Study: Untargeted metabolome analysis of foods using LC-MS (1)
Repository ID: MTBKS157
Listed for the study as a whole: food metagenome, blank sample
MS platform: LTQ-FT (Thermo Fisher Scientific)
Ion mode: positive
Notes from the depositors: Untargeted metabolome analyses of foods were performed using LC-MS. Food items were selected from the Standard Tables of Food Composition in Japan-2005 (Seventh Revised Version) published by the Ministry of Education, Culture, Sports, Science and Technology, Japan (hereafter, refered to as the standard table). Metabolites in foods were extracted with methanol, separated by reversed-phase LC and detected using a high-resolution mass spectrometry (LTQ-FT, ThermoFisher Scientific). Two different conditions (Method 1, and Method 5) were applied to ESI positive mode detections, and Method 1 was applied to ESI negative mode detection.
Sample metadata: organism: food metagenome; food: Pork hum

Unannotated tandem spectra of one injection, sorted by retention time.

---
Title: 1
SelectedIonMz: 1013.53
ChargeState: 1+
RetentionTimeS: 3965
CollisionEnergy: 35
mz: [834.70, 835.55, 844.63, 997.18]
int: [18, 35, 100, 16]

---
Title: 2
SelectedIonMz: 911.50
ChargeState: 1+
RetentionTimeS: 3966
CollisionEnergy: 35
mz: [241.99, 843.91, 862.31, 894.51]
int: [39, 51, 100, 36]

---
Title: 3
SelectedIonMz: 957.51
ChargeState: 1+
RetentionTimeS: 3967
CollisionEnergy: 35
mz: [300.61, 601.57, 714.29, 796.75, 811.69, 839.60, 884.63]
int: [32, 8, 18, 100, 53, 25, 12]

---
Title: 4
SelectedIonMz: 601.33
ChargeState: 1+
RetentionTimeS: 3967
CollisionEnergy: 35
mz: [335.50, 397.47, 482.54, 492.07, 504.78, 536.99, 539.96, 543.44, 565.17, 583.10]
int: [7, 7, 23, 100, 27, 64, 16, 44, 25, 18]

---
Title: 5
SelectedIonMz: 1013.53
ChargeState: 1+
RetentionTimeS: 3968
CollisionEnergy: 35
mz: [377.13, 456.66]
int: [100, 67]

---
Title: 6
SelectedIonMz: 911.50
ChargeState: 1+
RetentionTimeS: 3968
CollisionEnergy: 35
mz: [414.33, 496.39, 560.40, 570.38, 679.05, 714.52, 806.03, 813.51, 876.51, 894.53, 897.67]
int: [8, 25, 40, 27, 40, 93, 100, 37, 57, 58, 57]

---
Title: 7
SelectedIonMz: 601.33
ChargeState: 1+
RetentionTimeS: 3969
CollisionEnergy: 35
mz: [298.31, 334.95, 349.13, 405.49, 424.43, 483.30, 485.25, 500.79, 503.38, 555.37, 565.22, 582.63, 583.65]
int: [43, 6, 28, 81, 16, 11, 15, 38, 56, 25, 76, 100, 43]

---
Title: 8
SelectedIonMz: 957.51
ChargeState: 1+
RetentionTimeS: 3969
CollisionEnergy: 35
mz: [614.32, 770.98, 778.44, 903.22]
int: [100, 68, 37, 52]

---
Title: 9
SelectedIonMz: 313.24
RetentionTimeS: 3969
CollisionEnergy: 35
mz: [182.99, 272.32, 277.30, 280.84, 295.19, 299.19, 304.72, 313.23]
int: [1, 3, 3, 3, 100, 1, 2, 1]

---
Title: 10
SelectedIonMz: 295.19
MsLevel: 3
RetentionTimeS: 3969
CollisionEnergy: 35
mz: [138.97, 143.12, 149.04, 150.93, 162.99, 165.10, 205.24, 207.07, 231.24, 237.34, 249.45, 250.88, 253.34, 259.37, 267.39, 277.28]
int: [2, 2, 2, 3, 2, 9, 4, 10, 2, 9, 9, 3, 2, 2, 2, 100]

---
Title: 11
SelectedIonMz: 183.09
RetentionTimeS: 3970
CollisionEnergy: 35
mz: [68.90, 128.93, 146.89, 151.04, 164.92]
int: [1, 10, 45, 5, 100]

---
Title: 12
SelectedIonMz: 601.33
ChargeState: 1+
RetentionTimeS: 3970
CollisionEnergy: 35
mz: [243.34, 273.20, 290.28, 369.17, 388.27, 418.71, 438.59, 488.19, 491.32, 509.66, 536.84, 555.32, 557.61, 582.52, 583.47, 593.09]
int: [21, 16, 78, 32, 19, 37, 23, 16, 52, 27, 22, 10, 17, 100, 34, 57]

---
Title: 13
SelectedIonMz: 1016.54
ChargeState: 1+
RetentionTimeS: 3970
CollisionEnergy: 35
mz: [609.32, 780.95, 970.75, 983.75]
int: [57, 100, 32, 91]

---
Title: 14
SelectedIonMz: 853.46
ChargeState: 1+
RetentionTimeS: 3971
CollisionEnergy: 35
mz: [536.00, 814.93]
int: [100, 69]

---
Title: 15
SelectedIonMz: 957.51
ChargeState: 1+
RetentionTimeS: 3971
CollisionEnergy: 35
mz: [272.84, 381.47, 437.26, 472.35, 643.88, 697.85, 810.32, 867.86, 930.52, 940.64]
int: [53, 61, 45, 33, 55, 53, 31, 100, 28, 87]

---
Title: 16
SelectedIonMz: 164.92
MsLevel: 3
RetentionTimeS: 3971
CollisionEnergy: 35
mz: [68.99, 86.99, 121.05, 128.92, 135.11, 146.91]
int: [1, 2, 2, 22, 1, 100]

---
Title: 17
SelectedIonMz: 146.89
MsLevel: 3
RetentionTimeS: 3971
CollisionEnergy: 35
mz: [68.84, 85.21, 87.00, 111.06, 128.64]
int: [100, 13, 3, 2, 10]

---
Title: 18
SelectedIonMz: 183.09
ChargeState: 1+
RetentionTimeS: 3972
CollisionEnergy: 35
mz: [111.00, 128.97, 146.92, 151.03, 164.99]
int: [1, 10, 54, 6, 100]

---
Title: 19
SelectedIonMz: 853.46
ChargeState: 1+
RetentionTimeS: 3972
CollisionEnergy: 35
mz: [523.23, 835.52]
int: [100, 44]

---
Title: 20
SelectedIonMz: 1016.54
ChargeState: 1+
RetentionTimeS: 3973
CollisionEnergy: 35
mz: [574.87, 791.26, 829.47, 998.94]
int: [10, 7, 100, 48]

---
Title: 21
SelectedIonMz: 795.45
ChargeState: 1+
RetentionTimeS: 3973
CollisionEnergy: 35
mz: [245.03, 311.23, 363.36, 389.51, 403.84, 407.22, 421.29, 439.49, 455.40, 456.42, 579.43, 597.42, 613.99, 615.41, 713.39, 736.12]
int: [5, 3, 7, 4, 1, 1, 19, 100, 4, 6, 7, 68, 1, 13, 2, 2]

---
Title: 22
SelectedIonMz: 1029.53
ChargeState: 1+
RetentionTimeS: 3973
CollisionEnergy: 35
mz: [1011.70]
int: [100]

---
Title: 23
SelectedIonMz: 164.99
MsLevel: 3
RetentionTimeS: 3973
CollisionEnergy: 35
mz: [69.00, 110.95, 128.84, 146.93]
int: [1, 2, 35, 100]

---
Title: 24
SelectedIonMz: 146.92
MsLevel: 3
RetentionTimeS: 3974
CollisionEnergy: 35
mz: [68.88, 101.00, 111.38, 128.88]
int: [100, 4, 4, 42]

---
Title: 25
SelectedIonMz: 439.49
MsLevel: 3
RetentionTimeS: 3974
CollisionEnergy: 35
mz: [121.99, 145.23, 177.24, 214.87, 233.04, 327.46, 366.13, 403.40]
int: [53, 100, 27, 52, 10, 23, 24, 35]

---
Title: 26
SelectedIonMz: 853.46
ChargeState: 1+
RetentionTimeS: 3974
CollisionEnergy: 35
mz: [226.56, 338.03, 552.60, 617.69, 681.32, 708.53]
int: [41, 8, 11, 100, 32, 19]

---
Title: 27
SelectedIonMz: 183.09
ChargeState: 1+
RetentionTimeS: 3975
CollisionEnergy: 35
mz: [110.93, 128.99, 146.90, 150.97, 164.91]
int: [1, 11, 48, 3, 100]

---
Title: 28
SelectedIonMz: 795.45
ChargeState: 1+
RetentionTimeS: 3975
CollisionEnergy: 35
mz: [243.32, 273.14, 309.40, 311.30, 327.12, 361.44, 381.61, 403.32, 421.44, 439.37, 456.31, 556.49, 579.33, 597.35, 598.06, 615.23, 776.98, 778.56]
int: [4, 5, 6, 1, 4, 10, 19, 3, 48, 55, 8, 6, 6, 100, 6, 15, 10, 10]

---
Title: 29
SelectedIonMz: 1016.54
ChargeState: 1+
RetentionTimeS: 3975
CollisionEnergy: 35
mz: [279.53, 515.56, 749.70, 789.74, 822.60, 980.60, 984.80]
int: [29, 34, 54, 44, 51, 41, 100]

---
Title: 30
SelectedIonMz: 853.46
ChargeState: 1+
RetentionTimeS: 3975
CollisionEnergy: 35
mz: [369.29, 386.97, 405.52, 524.22, 555.23, 561.42, 611.72, 679.51, 733.77, 767.64, 786.55, 794.54, 816.88, 836.53]
int: [41, 20, 27, 30, 27, 41, 7, 13, 8, 19, 41, 7, 18, 100]
